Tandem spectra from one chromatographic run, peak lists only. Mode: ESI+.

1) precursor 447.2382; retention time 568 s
Product m/z,INTENSITY
118.078,0.03
160.081,0.03
256.104,0.03
270.151,0.04
272.137,0.07
274.087,0.04
278.084,0.03
284.146,0.04
286.080,0.04
292.264,0.03
293.110,0.03
300.125,0.03
304.141,0.03
306.116,0.03
308.127,0.03
313.131,0.03
315.113,0.04
316.165,0.03
324.042,0.04
329.087,0.03
356.150,0.06
357.157,0.03
372.235,0.03
374.209,0.03
385.169,0.07
387.113,0.04
389.116,0.03
392.142,0.03
399.117,0.03
399.189,0.04
403.175,0.03
404.312,0.04
430.183,0.05
431.159,0.05
445.217,0.03
447.234,1.00

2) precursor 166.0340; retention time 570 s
Product m/z,INTENSITY
91.044,0.15
95.052,0.29
95.998,0.13
96.927,0.06
97.005,0.33
97.071,0.52
98.008,0.35
98.092,0.05
104.042,0.27
105.039,0.08
106.069,0.16
111.021,0.28
117.056,0.14
122.072,0.13
125.003,0.41
125.060,1.00
126.061,0.16
133.061,0.13
134.085,0.12
137.107,0.13

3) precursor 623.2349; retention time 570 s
Product m/z,INTENSITY
137.021,0.09
272.082,0.12
280.093,0.12
284.136,0.14
293.114,0.12
295.137,0.08
299.101,0.10
306.104,0.10
316.144,0.10
317.155,0.12
329.113,0.14
330.144,0.09
339.101,0.15
340.085,0.09
341.134,0.20
342.125,0.33
344.118,0.10
345.109,0.09
350.147,0.10
352.131,0.09
354.111,0.10
357.088,0.09
371.193,0.10
372.095,0.11
376.103,0.10
407.118,0.09
446.118,0.10
460.163,0.13
461.074,0.10
464.085,0.12
485.204,0.11
605.252,0.09
606.249,1.00
607.240,0.10
621.196,0.15
623.239,0.19

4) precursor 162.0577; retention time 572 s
Product m/z,INTENSITY
89.034,0.53
90.045,0.05
91.047,0.41
92.045,0.05
95.036,0.05
105.066,0.09
106.082,0.05
116.045,1.00
117.054,0.75
118.059,0.81
120.054,0.04
134.054,0.05
144.034,0.14

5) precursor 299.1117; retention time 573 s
Product m/z,INTENSITY
93.026,0.04
98.005,0.06
103.046,0.09
105.053,0.05
107.092,0.09
117.059,0.09
118.056,0.04
120.043,0.08
126.049,0.04
129.037,0.05
130.059,0.05
131.066,0.05
132.059,0.04
144.046,0.04
147.080,0.03
201.764,0.04
241.174,0.04
253.090,0.09
256.058,0.04
258.958,0.04
261.171,0.04
263.104,0.04
265.117,0.04
269.090,0.06
272.167,0.07
280.094,0.03
281.095,0.80
281.237,0.13
282.090,0.15
283.108,0.07
297.139,0.20
299.109,1.00

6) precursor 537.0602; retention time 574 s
Product m/z,INTENSITY
265.102,0.40
268.009,0.20
269.099,0.18
277.113,0.17
284.147,0.17
285.129,0.19
286.019,1.00
286.127,0.19
287.022,0.39
287.148,0.22
288.028,0.27
291.108,0.24
327.073,0.22
328.107,0.20
332.017,0.51
332.111,0.20
333.026,0.20
348.033,0.22
350.041,0.95
351.041,0.28
359.007,0.78
360.022,0.30
373.040,0.18
376.017,0.24
377.025,0.51
382.146,0.19
394.022,0.95
395.025,0.52
400.038,0.51
417.052,0.22
422.109,0.32
447.218,0.17
519.086,0.22
521.156,0.17
534.156,0.43
535.255,0.39

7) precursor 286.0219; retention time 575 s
Product m/z,INTENSITY
103.051,0.12
104.045,0.04
109.006,0.07
120.034,0.02
123.017,0.03
124.025,0.03
130.063,0.33
131.063,0.05
132.058,0.02
134.054,0.07
136.017,0.03
137.032,0.05
138.037,0.03
144.075,0.04
150.024,0.02
164.018,0.03
165.018,0.02
167.991,0.02
169.012,0.02
240.023,0.05
267.087,0.04
268.008,0.47
269.011,0.07
269.128,0.05
269.991,0.06
270.130,0.04
284.149,0.06
286.021,1.00

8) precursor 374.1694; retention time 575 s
Product m/z,INTENSITY
107.041,0.22
108.035,0.12
114.089,0.21
115.049,0.34
123.064,0.17
130.073,0.16
142.062,0.33
158.063,0.12
170.061,0.21
257.123,0.13
263.102,0.19
264.081,0.12
269.135,0.13
283.135,0.15
285.107,0.22
298.137,0.12
300.153,0.16
301.156,0.45
312.117,0.29
316.108,0.12
326.146,0.42
327.129,0.12
328.143,1.00
329.140,0.46
329.256,0.16
331.178,0.18
333.036,0.19
339.051,0.13
341.094,0.13
347.127,0.18
350.010,0.13
354.129,0.33
355.134,0.35
356.148,0.20
357.109,0.42
372.142,0.60

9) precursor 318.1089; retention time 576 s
Product m/z,INTENSITY
97.022,0.01
105.062,0.01
109.022,0.01
109.093,0.01
112.017,0.01
113.059,0.01
116.053,0.02
120.046,0.03
130.060,0.02
132.043,0.01
136.075,0.01
140.076,0.01
143.071,0.01
155.055,0.01
221.085,0.01
245.116,0.01
255.094,0.01
258.088,0.01
271.114,0.02
272.097,0.02
272.844,0.01
273.095,0.05
275.098,0.01
276.133,0.02
282.174,0.01
284.086,0.02
285.095,0.01
286.057,0.01
287.117,0.01
299.124,0.01
300.109,0.03
301.096,0.07
302.125,0.03
315.355,0.01
316.135,0.15
318.112,1.00

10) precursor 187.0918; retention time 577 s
Product m/z,INTENSITY
89.020,0.25
91.047,0.55
99.060,0.27
99.998,0.19
102.049,0.19
104.042,0.38
105.063,0.23
107.071,0.32
109.035,1.00
112.005,0.20
113.051,0.25
115.044,0.34
116.996,0.08
117.079,0.12
133.103,0.18
187.091,0.20

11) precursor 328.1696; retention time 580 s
Product m/z,INTENSITY
94.056,0.05
104.065,0.05
111.087,0.06
118.060,0.11
130.059,0.08
144.087,0.04
169.080,0.06
254.150,0.05
275.125,0.06
282.156,0.06
283.143,0.35
284.145,0.06
286.013,0.16
287.028,0.06
293.092,0.07
295.047,0.05
300.170,1.00
301.166,0.24
302.181,0.05
309.134,0.10
311.100,0.08
312.098,0.05
313.177,0.04
325.119,0.05
326.146,0.05

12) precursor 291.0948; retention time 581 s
Product m/z,INTENSITY
91.049,0.05
105.054,0.04
255.078,0.11
273.087,1.00
274.090,0.17
289.111,0.05

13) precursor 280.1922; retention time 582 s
Product m/z,INTENSITY
94.060,0.07
117.052,0.01
121.021,0.02
122.060,0.16
123.065,0.04
130.061,0.02
136.074,0.02
262.179,0.32
263.181,0.04
264.083,0.12
265.089,0.03
280.191,1.00

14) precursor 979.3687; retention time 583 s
Product m/z,INTENSITY
281.124,0.30
351.202,0.31
400.191,0.43
418.206,0.53
418.330,0.28
420.202,0.30
438.007,0.28
451.128,0.27
468.153,0.26
474.290,0.40
481.124,0.28
554.232,0.28
560.133,0.27
584.242,0.49
597.255,0.46
598.244,0.54
602.159,0.34
609.256,0.46
615.171,0.29
627.264,0.55
628.326,0.28
629.264,0.47
637.250,0.37
662.978,0.28
709.151,0.28
733.239,0.29
734.274,0.59
747.298,0.27
764.304,0.70
765.317,0.43
826.378,0.28
943.376,0.49
944.342,1.00
946.338,0.27
963.383,0.32
979.368,0.50

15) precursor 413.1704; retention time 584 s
Product m/z,INTENSITY
91.051,0.08
107.048,0.62
109.059,0.18
117.089,0.10
121.051,0.08
132.070,0.14
139.082,0.07
147.089,0.94
148.101,0.13
264.163,0.09
265.177,0.07
273.100,0.08
277.109,0.12
280.096,0.08
284.157,0.13
291.134,0.09
292.113,0.09
305.145,0.12
322.110,0.09
323.089,0.10
330.060,0.07
331.139,0.08
333.115,0.07
341.987,0.08
345.087,0.07
349.027,0.09
352.171,0.08
363.105,0.08
364.087,0.09
367.221,0.08
370.145,0.12
380.174,0.07
394.118,0.11
395.160,0.18
411.200,0.17
413.166,1.00

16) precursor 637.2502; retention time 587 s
Product m/z,INTENSITY
105.060,0.12
264.917,0.13
283.040,0.13
294.076,0.15
301.105,0.13
308.156,0.19
312.198,0.15
326.693,0.14
327.119,0.17
329.092,0.20
331.113,0.14
334.130,0.14
341.131,0.14
344.064,0.16
348.172,0.16
352.097,0.14
366.150,0.21
367.177,0.14
380.171,0.17
383.160,0.18
385.061,0.15
393.171,0.22
395.098,0.13
401.177,0.13
430.138,0.16
474.185,0.13
475.163,0.16
501.237,0.22
558.155,0.13
618.196,0.23
621.237,0.15
623.232,1.00
624.263,0.18
634.257,0.16
635.221,0.15
635.383,0.19

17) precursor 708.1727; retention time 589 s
Product m/z,INTENSITY
306.047,0.08
318.093,0.19
319.053,0.10
320.135,0.07
333.091,0.07
334.079,0.11
335.107,0.16
336.099,0.62
337.110,0.09
340.162,0.10
347.107,0.08
362.071,0.12
374.093,0.09
375.098,0.22
376.128,0.08
391.120,0.07
392.105,0.12
393.122,0.29
402.115,0.11
419.140,0.18
453.101,0.09
471.106,0.17
472.133,0.09
554.146,0.59
555.149,0.41
556.136,0.10
572.163,0.50
573.162,0.22
664.154,0.09
688.141,0.10
689.162,0.09
690.158,1.00
690.355,0.13
691.165,0.50
692.173,0.14
708.170,0.70

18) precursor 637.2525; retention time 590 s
Product m/z,INTENSITY
91.059,0.05
112.116,0.05
259.098,0.04
266.086,0.04
277.124,0.04
279.120,0.04
289.153,0.05
294.105,0.06
308.145,0.07
326.089,0.04
338.108,0.08
344.142,0.06
352.081,0.05
360.062,0.05
361.105,0.05
362.256,0.06
365.246,0.10
367.081,0.05
380.098,0.04
393.145,0.05
401.173,0.04
413.046,0.06
418.174,0.05
438.120,0.06
440.082,0.04
489.222,0.05
501.210,0.05
518.151,0.05
539.230,0.05
556.184,0.05
566.348,0.04
581.230,0.04
623.223,0.23
634.152,0.05
635.227,0.11
637.246,1.00

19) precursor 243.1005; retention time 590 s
Product m/z,INTENSITY
91.048,0.09
103.051,1.00
104.048,0.23
116.048,0.23
118.062,0.18
130.065,0.11
145.078,0.07

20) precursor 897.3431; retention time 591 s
Product m/z,INTENSITY
265.161,0.10
267.160,0.11
277.106,0.17
279.119,0.09
282.187,0.16
293.133,0.10
294.148,0.10
308.193,0.10
326.166,0.10
365.218,0.17
366.232,0.09
384.224,0.13
418.207,0.21
419.207,0.11
430.165,0.11
430.414,0.09
442.135,0.08
459.222,0.10
485.222,0.09
501.252,0.25
501.666,0.10
502.237,0.17
503.242,0.35
504.230,0.08
637.235,0.68
638.262,1.00
639.257,0.80
640.262,0.26
655.258,0.51
656.255,0.71
657.287,0.48
658.243,0.22
663.250,0.08
679.220,0.12
693.270,0.08
773.626,0.10

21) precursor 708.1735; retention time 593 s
Product m/z,INTENSITY
305.070,0.11
307.069,0.13
317.081,0.14
318.083,0.29
319.083,0.10
334.082,0.10
335.108,0.10
336.101,0.65
337.108,0.16
346.087,0.08
347.084,0.09
362.087,0.10
374.121,0.14
375.104,0.32
376.100,0.15
392.106,0.28
393.127,0.57
394.123,0.11
401.115,0.15
418.119,0.10
419.129,0.18
453.095,0.14
469.119,0.09
471.097,0.27
472.131,0.18
528.131,0.19
554.145,0.87
555.151,0.32
556.159,0.17
572.160,0.49
573.161,0.26
690.158,1.00
691.164,0.67
692.156,0.13
706.196,0.11
708.183,0.83

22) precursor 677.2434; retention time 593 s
Product m/z,INTENSITY
116.018,0.03
269.190,0.23
270.210,0.04
278.070,0.03
295.171,0.03
299.090,0.03
304.165,0.14
305.184,0.04
310.100,0.03
327.272,0.02
340.165,0.02
361.185,0.15
362.184,0.06
370.203,0.04
387.177,0.06
392.165,0.02
397.101,0.03
405.207,0.16
406.213,0.05
407.122,0.03
455.118,0.03
458.139,0.04
460.115,0.03
497.212,0.03
523.219,0.12
532.220,0.03
541.216,0.38
542.216,0.09
543.259,0.03
630.218,0.04
659.242,0.07
660.225,0.05
661.198,0.04
662.216,0.05
675.261,0.05
677.243,1.00

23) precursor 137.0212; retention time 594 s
Product m/z,INTENSITY
91.056,0.15
92.045,1.00
119.957,0.04
120.048,0.26
121.049,0.27

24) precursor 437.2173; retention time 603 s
Product m/z,INTENSITY
244.129,0.01
267.102,0.02
273.081,0.01
277.135,0.02
282.976,0.01
284.050,0.02
288.116,0.02
291.114,0.01
292.132,0.03
294.152,0.12
295.175,0.02
299.098,0.02
306.093,0.02
319.106,0.02
321.117,0.02
322.147,0.05
323.172,0.02
325.096,0.02
327.118,0.02
333.143,0.02
335.190,0.01
340.142,0.02
350.090,0.01
358.119,0.02
375.133,0.01
379.118,0.02
380.133,0.02
381.210,0.01
389.110,0.02
393.132,0.01
403.107,0.01
418.133,0.02
419.141,0.03
421.165,0.02
435.149,0.02
437.216,1.00

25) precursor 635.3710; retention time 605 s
Product m/z,INTENSITY
274.099,0.04
385.151,0.04
482.299,0.08
500.290,0.03
518.326,0.71
519.337,0.19
520.328,0.05
633.194,0.04
635.366,1.00

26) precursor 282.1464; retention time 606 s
Product m/z,INTENSITY
95.080,0.22
103.052,0.25
105.058,1.00
107.053,0.23
108.041,0.19
109.070,0.22
110.956,0.14
111.033,0.18
115.036,0.25
117.050,0.12
119.062,0.32
130.061,0.46
133.026,0.20
134.013,0.20
135.048,0.12
139.050,0.17
139.822,0.09
141.931,0.07
152.031,0.42
154.058,0.20
154.996,0.09
163.050,0.07
168.074,0.20
173.109,0.13
177.036,0.10
218.022,0.20
236.198,0.19
245.137,0.18
263.118,0.22
264.071,0.09
265.096,0.26
266.028,0.07
277.141,0.12
279.881,0.17
280.148,0.36
280.230,0.18

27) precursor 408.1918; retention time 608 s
Product m/z,INTENSITY
105.069,0.11
130.062,0.18
147.090,0.28
279.131,1.00
280.139,0.14

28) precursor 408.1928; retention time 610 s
Product m/z,INTENSITY
105.065,0.06
130.063,0.17
147.093,0.30
279.131,1.00
280.135,0.10

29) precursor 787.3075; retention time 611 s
Product m/z,INTENSITY
264.190,0.06
282.182,0.18
294.129,0.07
295.143,0.05
308.169,0.08
326.245,0.06
327.205,0.07
341.155,0.05
352.098,0.12
358.968,0.06
384.220,0.05
417.200,0.31
418.203,0.69
419.202,0.13
443.153,0.05
501.213,0.13
553.221,0.05
597.276,0.09
598.237,0.07
625.115,0.05
633.270,0.08
634.328,0.05
637.243,0.16
733.267,1.00
734.267,0.88
734.552,0.05
735.267,0.23
735.444,0.06
736.264,0.07
751.281,0.33
752.283,0.10
769.284,0.60
770.282,0.34
771.303,0.09
772.342,0.08
787.302,0.68

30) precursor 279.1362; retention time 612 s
Product m/z,INTENSITY
92.044,0.11
98.060,0.13
100.075,0.15
103.044,0.14
104.940,0.06
105.072,1.00
106.075,0.22
107.036,0.13
108.057,0.09
112.100,0.19
114.944,0.05
115.052,0.21
117.075,0.17
118.066,0.12
120.053,0.11
122.085,0.17
130.067,0.11
133.078,0.13
136.005,0.08
144.114,0.09
155.052,0.07
232.064,0.08
260.145,0.11
260.259,0.04
261.016,0.10
261.111,0.08
261.846,0.06
263.077,0.06
265.092,0.09
277.129,0.18
277.236,0.12

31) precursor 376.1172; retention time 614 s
Product m/z,INTENSITY
103.044,0.02
105.071,0.21
108.036,0.02
109.082,0.03
113.018,0.06
117.054,0.02
122.074,0.02
123.078,0.22
124.077,0.02
126.049,0.02
151.047,0.02
275.125,0.02
289.088,0.02
290.103,0.02
296.122,0.03
297.153,0.02
307.115,0.02
309.236,0.02
311.080,0.03
314.182,0.02
317.066,0.02
318.142,0.02
321.110,0.02
325.170,0.02
327.118,0.03
328.150,0.02
329.109,0.02
330.147,0.02
332.134,0.02
333.134,0.02
338.141,0.02
357.145,0.04
360.121,0.02
361.176,0.03
374.178,0.05
376.122,1.00

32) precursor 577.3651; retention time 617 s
Product m/z,INTENSITY
500.321,0.03
506.321,0.02
518.326,0.51
519.328,0.19
520.334,0.03
577.362,1.00

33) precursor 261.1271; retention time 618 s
Product m/z,INTENSITY
115.051,0.28
116.055,0.07
117.064,0.35
118.065,0.06
143.072,0.20
144.081,1.00
145.084,0.12
155.063,0.05

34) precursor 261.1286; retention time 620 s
Product m/z,INTENSITY
115.051,0.31
116.055,0.07
117.064,0.40
118.066,0.07
143.073,0.22
144.080,1.00
145.082,0.12
155.061,0.05

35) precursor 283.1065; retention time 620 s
Product m/z,INTENSITY
98.047,0.10
103.046,0.14
104.050,0.49
105.068,0.27
106.005,0.04
107.114,0.17
109.073,0.22
110.100,0.22
115.047,1.00
117.066,0.21
120.029,0.23
122.022,0.23
122.991,0.22
151.048,0.24
183.076,0.22
255.085,0.23
256.055,0.21
258.091,0.21
264.141,0.07
266.104,0.44
267.117,0.53
267.263,0.07
268.060,0.09
273.069,0.14
281.106,0.53
281.247,0.11

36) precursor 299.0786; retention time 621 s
Product m/z,INTENSITY
91.044,0.08
94.060,0.07
102.024,0.06
103.062,0.17
104.036,0.04
105.065,1.00
106.076,0.07
117.073,0.11
118.049,0.04
119.067,0.09
121.062,0.06
122.098,0.06
127.928,0.04
150.090,0.06
252.026,0.06
254.072,0.08
263.216,0.05
265.144,0.05
272.187,0.11
280.137,0.17
281.086,0.28
281.242,0.08
282.068,0.06
283.161,0.08
287.179,0.06
297.167,0.11

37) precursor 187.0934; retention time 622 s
Product m/z,INTENSITY
89.031,0.10
91.050,1.00
92.054,0.06
95.031,0.09
97.008,0.05
103.060,0.07
104.049,0.13
105.046,0.11
106.053,0.10
107.046,0.15
111.050,0.07
112.072,0.06
114.033,0.05
115.052,0.48
116.057,0.11
117.056,0.68
118.046,0.30
119.046,0.50
120.042,0.70
121.043,0.11
128.051,0.05
129.042,0.16
130.026,0.05
130.164,0.11
131.061,0.07
132.073,0.07
133.066,0.05
138.038,0.05
142.055,0.07
146.053,0.09
151.968,0.06
159.110,0.07
160.087,0.19
161.088,0.08
169.086,0.07
187.090,0.47

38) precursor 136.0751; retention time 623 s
Product m/z,INTENSITY
91.046,0.12
92.043,1.00
110.051,0.27
120.040,0.60

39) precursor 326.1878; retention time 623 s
Product m/z,INTENSITY
103.051,0.10
105.067,1.00
106.072,0.10
125.071,0.05
298.190,0.12
326.185,0.79

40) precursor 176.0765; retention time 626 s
Product m/z,INTENSITY
102.042,0.05
103.050,0.32
104.052,0.05
130.064,1.00
131.067,0.14

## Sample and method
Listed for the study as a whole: Salinispora, Pseudomonas stutzeri, Pseudomonas plecoglossicida, Bacillus velezensis
MS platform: micrOTOF-Q II
Study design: Marine bacterial isolates were grown in A1 liquid medium and extracted with ethyl acetate for molecular networking. The runs cover different isolates plus a medium control.
Preparation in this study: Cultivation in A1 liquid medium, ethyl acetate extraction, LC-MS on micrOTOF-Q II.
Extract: ethyl acetate
Material: culture extract
Medium: A1 liquid medium
Project: Dataset Creation from GNPS Molcular Networking - LOTE03
